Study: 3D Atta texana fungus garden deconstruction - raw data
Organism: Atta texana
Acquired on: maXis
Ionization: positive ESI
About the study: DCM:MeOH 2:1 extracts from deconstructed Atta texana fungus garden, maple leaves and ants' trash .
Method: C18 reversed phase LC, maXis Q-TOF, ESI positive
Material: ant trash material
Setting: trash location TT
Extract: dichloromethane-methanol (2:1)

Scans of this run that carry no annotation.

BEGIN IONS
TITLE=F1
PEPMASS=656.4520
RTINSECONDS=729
148.0044 999
398.2352 782
656.4492 609
399.2342 280
150.0011 127
515.4077 107
356.2191 104
416.2408 90
281.2131 70
516.4198 65
400.2213 64
272.2349 63
614.4363 63
471.3252 62
380.2220 60
280.2223 58
378.2286 53
149.1421 51
191.9915 51
173.9811 49
353.2386 47
557.3278 47
654.4152 47
613.3586 45
319.1725 43
149.0124 42
177.0601 40
315.1630 40
END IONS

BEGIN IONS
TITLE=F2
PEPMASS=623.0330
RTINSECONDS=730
540.0062 999
623.0319 922
477.9897 420
558.0174 362
475.9927 226
415.9715 174
393.9734 168
455.9888 158
541.0049 138
413.9740 119
331.9572 117
620.4291 104
457.9865 95
351.9577 89
289.9449 87
211.1320 84
373.9628 69
269.9396 67
621.4301 66
478.9904 55
274.9268 53
204.9722 49
354.9380 47
559.0217 47
352.9541 45
416.9551 45
353.9568 42
395.9704 42
END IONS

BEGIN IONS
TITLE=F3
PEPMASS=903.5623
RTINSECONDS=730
625.2613 999
538.2548 536
903.5688 510
565.2435 340
626.2681 281
503.2422 258
283.0203 240
624.2559 225
605.2352 215
607.2542 196
566.2449 183
299.0615 165
537.2515 151
184.0727 146
886.5651 137
885.5499 113
535.2323 107
539.2580 103
582.2833 99
504.2558 90
627.2819 85
581.2731 78
901.5464 77
606.2496 76
623.2643 75
430.0981 71
597.2769 70
520.2489 68
END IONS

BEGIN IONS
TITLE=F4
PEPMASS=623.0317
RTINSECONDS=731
540.0084 999
623.0318 817
477.9897 483
558.0161 348
475.9945 338
393.9705 292
455.9883 191
413.9753 182
541.0037 172
415.9722 159
351.9587 119
331.9539 118
620.4263 115
289.9443 90
329.9577 79
478.9913 73
621.4331 70
333.9457 68
457.9790 64
291.9363 59
391.9744 58
395.9604 58
290.9258 52
559.0231 49
416.9626 45
353.9585 44
476.9923 37
311.9426 36
END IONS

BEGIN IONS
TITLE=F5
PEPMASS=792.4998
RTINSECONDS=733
630.4460 999
532.4709 891
184.0733 632
631.4507 397
533.4736 239
185.0416 114
283.0162 107
632.4554 90
563.4999 74
185.0767 70
510.4882 57
521.4287 44
522.4165 42
534.4755 39
550.4752 38
135.1180 36
98.9838 33
789.5266 31
END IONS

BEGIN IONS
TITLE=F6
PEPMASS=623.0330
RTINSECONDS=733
540.0072 999
623.0297 799
477.9883 373
620.4257 307
558.0179 283
475.9935 187
455.9894 187
351.9595 155
393.9784 153
413.9775 144
541.0088 141
416.9545 94
621.4307 94
331.9529 91
352.9477 78
415.9764 74
457.9811 73
274.9349 72
311.9470 65
211.1333 61
291.9409 61
269.9365 57
478.9790 56
287.9474 56
267.9391 52
477.0010 52
125.9919 49
329.9671 47
END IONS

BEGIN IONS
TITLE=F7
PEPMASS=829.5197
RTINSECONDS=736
184.0727 999
195.0025 765
355.0709 109
555.3995 98
727.4118 64
299.0582 57
361.2733 55
239.0950 44
198.9711 37
226.9547 36
196.0076 35
829.5089 33
225.0471 33
286.9950 31
END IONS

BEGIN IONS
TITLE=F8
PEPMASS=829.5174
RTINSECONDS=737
184.0735 999
195.0030 804
355.0712 197
299.0619 178
239.0907 108
727.4138 82
555.4060 66
167.0546 64
361.2730 62
356.0759 50
415.0356 49
359.0233 47
176.9923 46
728.4246 45
285.0121 37
666.4335 37
185.0722 36
639.5017 35
240.0974 34
543.4136 31
END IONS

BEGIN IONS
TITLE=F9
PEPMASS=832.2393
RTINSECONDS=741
184.0741 999
355.0702 767
239.0940 671
299.0633 614
356.0724 259
195.0035 249
359.0277 248
167.0551 226
225.0455 221
300.0635 199
415.0331 139
240.0991 133
357.0709 126
281.0524 119
373.0836 117
286.0070 97
416.0400 95
285.0091 89
429.0887 88
360.0287 87
226.0437 84
418.9939 84
344.9777 81
149.0461 80
503.1042 64
301.0576 63
295.1077 58
504.1146 58
END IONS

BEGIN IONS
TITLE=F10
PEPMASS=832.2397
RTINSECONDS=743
355.0694 999
299.0635 953
239.0963 711
184.0750 610
356.0706 388
359.0295 375
167.0547 363
415.0417 312
225.0423 253
281.0504 217
300.0622 181
301.0612 162
285.0098 158
429.0912 146
373.0802 135
357.0678 126
240.0958 120
221.0850 112
344.9763 104
361.0228 103
416.0379 81
341.0172 80
168.0589 78
195.0040 74
417.0347 70
489.0565 69
360.0244 68
326.9659 66
END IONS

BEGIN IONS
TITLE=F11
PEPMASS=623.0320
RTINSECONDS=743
623.0339 999
540.0078 996
477.9914 357
558.0177 294
475.9953 283
393.9734 223
455.9897 215
415.9726 175
413.9757 156
541.0081 126
331.9534 114
351.9621 80
289.9474 64
457.9873 57
269.9353 56
353.9549 52
287.9502 52
373.9633 42
395.9652 41
478.9915 37
333.9507 37
559.0186 37
391.9730 37
291.9387 37
END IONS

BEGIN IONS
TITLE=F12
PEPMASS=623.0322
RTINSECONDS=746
540.0061 999
623.0317 915
477.9891 341
558.0164 294
393.9712 213
475.9953 200
455.9883 179
413.9775 150
331.9547 118
541.0087 115
415.9716 107
351.9594 84
457.9819 64
289.9432 59
478.9868 50
290.9254 45
287.9474 43
373.9656 41
END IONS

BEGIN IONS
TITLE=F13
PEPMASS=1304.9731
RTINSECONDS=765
701.9643 999
703.9567 379
1304.9600 206
622.0276 185
704.9532 165
683.9511 134
685.9523 97
702.9666 66
724.9763 63
1243.5778 57
241.1491 55
705.9543 53
418.9242 52
321.9290 52
936.6932 50
629.8132 47
882.8865 47
349.8357 45
490.7784 45
925.5917 45
722.9396 44
1053.4805 43
576.7203 41
429.0110 40
727.9735 40
END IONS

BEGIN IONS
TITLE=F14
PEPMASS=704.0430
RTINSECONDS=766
644.0088 999
622.0314 207
645.0104 120
602.0137 87
374.1007 67
112.0556 66
402.0329 64
568.2332 62
378.9721 58
500.7400 54
482.5203 52
507.8506 52
360.8360 51
264.9191 50
463.7546 50
302.1335 50
371.2791 50
604.2371 50
233.9834 49
448.0365 49
445.8875 48
298.8195 47
331.2142 47
468.4574 47
504.2556 47
389.7264 46
551.8204 46
603.0081 46
END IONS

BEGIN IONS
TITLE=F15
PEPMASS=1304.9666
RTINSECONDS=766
701.9637 999
703.9565 641
1304.9805 450
622.0268 340
702.9683 274
711.9565 152
705.9715 112
685.9630 104
1035.4310 86
713.9595 77
415.0558 77
683.9247 75
278.8921 72
901.7397 70
1244.9932 69
922.1029 68
283.8895 67
623.0356 66
683.9607 66
963.8906 65
880.1200 64
1133.6257 64
277.9183 63
210.9702 62
916.0328 62
1161.2526 60
284.9223 59
945.1851 59
END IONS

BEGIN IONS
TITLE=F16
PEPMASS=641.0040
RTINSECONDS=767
622.0275 999
602.0297 624
266.9171 368
500.2196 284
435.2126 277
388.0479 266
405.6563 245
460.8421 245
361.8945 242
483.3958 242
314.9894 235
575.3368 231
478.1736 217
611.1408 214
428.7823 210
545.8732 207
564.6759 207
639.2917 200
434.8153 193
374.1223 189
471.0611 189
478.9443 186
533.3844 186
534.8463 186
611.0247 186
END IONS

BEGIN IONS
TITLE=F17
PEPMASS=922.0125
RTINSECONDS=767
922.0140 999
622.0344 299
729.9342 131
178.9779 119
282.8767 99
791.0276 88
301.1350 80
492.6843 68
591.6616 66
676.9590 66
749.5709 66
670.8420 65
201.0220 63
602.0208 63
399.8971 62
537.0929 61
841.5150 61
408.3606 60
722.9689 60
230.8944 59
198.0061 57
266.9084 57
396.8798 57
178.9545 56
260.8876 53
705.9792 52
END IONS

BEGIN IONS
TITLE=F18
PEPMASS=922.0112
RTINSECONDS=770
922.0121 999
622.0174 119
128.0747 90
664.5366 72
766.2704 69
382.8960 68
667.0469 68
729.9440 65
250.9414 63
721.9493 63
545.9243 61
302.1807 60
563.9170 60
238.9210 58
303.1161 56
722.1461 53
602.1059 52
301.1322 49
729.1086 49
END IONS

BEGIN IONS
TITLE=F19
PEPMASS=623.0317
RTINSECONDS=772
540.0058 999
623.0325 905
477.9890 388
558.0159 356
393.9696 228
475.9926 228
455.9878 218
413.9767 167
415.9728 144
331.9523 125
541.0095 119
351.9587 82
289.9435 70
457.9825 58
478.9859 53
287.9466 52
395.9652 50
353.9562 50
291.9372 46
269.9370 41
352.9454 40
329.9591 39
559.0187 39
373.9646 35
391.9725 34
END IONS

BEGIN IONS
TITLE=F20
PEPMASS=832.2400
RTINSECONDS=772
355.0688 999
299.0624 767
239.0951 660
359.0282 334
415.0388 307
356.0705 280
167.0564 231
300.0611 179
301.0622 176
357.0706 170
429.0930 162
225.0420 147
221.0851 137
285.0069 137
416.0313 131
360.0296 126
281.0474 124
418.9945 112
241.0940 107
240.0970 78
210.9702 61
373.0801 59
212.9659 59
430.0874 54
503.1033 50
266.9985 48
296.0988 48
344.9750 46
END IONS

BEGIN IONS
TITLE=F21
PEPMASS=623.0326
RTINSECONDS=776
540.0060 999
623.0319 960
477.9898 366
558.0181 340
475.9948 234
393.9709 210
455.9885 193
413.9755 154
331.9557 130
415.9732 129
541.0098 124
351.9609 70
457.9827 69
289.9428 68
287.9473 53
353.9558 52
329.9591 52
395.9662 52
478.9912 44
269.9373 43
373.9654 42
333.9501 40
290.9291 40
END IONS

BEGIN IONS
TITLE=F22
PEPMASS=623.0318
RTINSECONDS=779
540.0070 999
623.0323 913
477.9891 377
558.0169 344
475.9944 226
393.9708 210
455.9877 206
413.9767 155
415.9725 134
331.9550 117
541.0099 112
351.9607 78
289.9432 61
457.9833 57
353.9572 53
373.9636 46
269.9361 44
478.9912 39
559.0190 38
391.9765 37
311.9477 37
395.9676 36
290.9296 35
291.9401 34
333.9492 33
END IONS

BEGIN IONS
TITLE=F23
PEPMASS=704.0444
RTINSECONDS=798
644.0169 999
645.0102 241
602.0255 205
622.0285 112
225.0397 79
355.0775 72
232.9803 58
357.0748 48
END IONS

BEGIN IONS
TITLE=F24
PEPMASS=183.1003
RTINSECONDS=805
131.9751 999
113.9629 651
97.9678 426
159.9708 192
132.9759 157
136.9485 133
141.9589 122
96.9693 104
144.9666 77
123.0657 76
154.9902 76
100.9363 72
157.9844 71
117.9798 67
158.9762 62
109.9598 60
170.9869 60
173.0985 60
163.1089 56
119.0901 54
138.9975 54
177.9768 54
139.1008 52
143.8986 51
END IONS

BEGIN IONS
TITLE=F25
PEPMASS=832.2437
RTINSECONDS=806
355.0698 999
239.0950 717
299.0618 633
356.0700 628
167.0567 443
359.0292 311
240.0952 282
415.0371 268
225.0410 246
429.0850 234
301.0597 212
300.0629 206
285.0113 161
281.0488 150
303.0173 141
357.0679 134
226.0427 130
374.0877 116
416.0403 111
295.0966 101
149.0434 92
373.0800 92
360.0247 84
418.9935 82
227.0349 81
416.0218 71
221.0859 70
344.9857 69
END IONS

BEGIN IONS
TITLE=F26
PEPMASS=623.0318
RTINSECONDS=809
540.0060 999
623.0328 892
477.9898 362
558.0162 311
393.9705 247
475.9935 216
455.9881 201
415.9716 153
413.9761 144
331.9555 119
541.0089 114
351.9600 85
289.9436 83
457.9823 65
353.9559 48
373.9640 47
269.9357 43
287.9483 42
478.9915 42
291.9380 42
333.9510 38
395.9662 34
END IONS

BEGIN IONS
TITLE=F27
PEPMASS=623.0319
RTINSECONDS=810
540.0065 999
623.0327 809
477.9893 359
558.0167 305
475.9944 210
455.9875 208
393.9713 200
415.9720 151
413.9776 147
331.9544 120
541.0109 104
351.9620 81
289.9446 62
457.9849 60
287.9478 49
353.9566 48
478.9887 46
269.9373 44
329.9592 44
291.9401 42
559.0197 40
395.9661 39
373.9657 37
290.9285 35
416.9568 34
125.9915 34
349.9638 34
352.9448 33
END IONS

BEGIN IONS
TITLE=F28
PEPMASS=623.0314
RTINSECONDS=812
623.0311 999
540.0059 959
477.9900 391
558.0177 338
475.9931 222
393.9707 215
455.9851 182
415.9720 137
413.9761 136
331.9533 132
541.0103 108
351.9604 86
289.9429 74
457.9830 58
395.9657 48
291.9376 46
311.9475 45
269.9372 44
329.9576 44
559.0171 42
290.9281 41
287.9478 40
373.9645 40
353.9560 38
352.9463 38
309.9531 38
125.9919 38
333.9503 36
END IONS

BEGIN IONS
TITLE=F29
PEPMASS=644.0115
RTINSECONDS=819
644.0128 999
602.0184 148
508.1011 80
412.1668 78
622.0326 70
225.1171 69
584.0666 69
278.9091 68
321.1326 64
319.0860 61
295.1564 56
422.9101 56
206.2029 55
402.9654 55
END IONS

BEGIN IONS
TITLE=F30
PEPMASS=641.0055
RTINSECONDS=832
602.0261 999
603.0359 659
580.2418 310
494.0445 288
604.0368 279
637.9586 262
510.8467 249
190.0397 236
END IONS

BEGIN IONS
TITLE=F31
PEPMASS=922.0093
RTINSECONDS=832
922.0103 999
622.0300 84
441.9778 63
175.0349 60
564.0253 59
644.0079 59
680.4152 59
305.1241 58
424.7248 58
555.8846 57
670.9183 56
789.9920 55
301.1511 53
176.0747 52
449.1620 49
588.4726 47
110.0624 46
446.8553 46
END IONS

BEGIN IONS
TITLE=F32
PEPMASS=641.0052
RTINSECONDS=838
602.0199 999
558.0020 320
458.0102 270
422.9923 261
608.9643 248
424.9148 243
637.9720 243
END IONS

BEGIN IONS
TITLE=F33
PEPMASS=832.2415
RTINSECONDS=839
355.0693 999
299.0634 892
239.0966 825
356.0685 438
415.0361 348
359.0238 310
167.0559 282
225.0431 275
301.0596 269
373.0802 247
357.0674 202
281.0542 200
429.0927 180
285.0100 166
418.9971 163
430.0991 152
300.0627 150
374.0807 137
168.0565 135
149.0440 130
360.0319 116
344.9717 113
416.0358 103
419.9931 90
207.0311 87
221.0883 75
375.0731 67
431.0826 63
END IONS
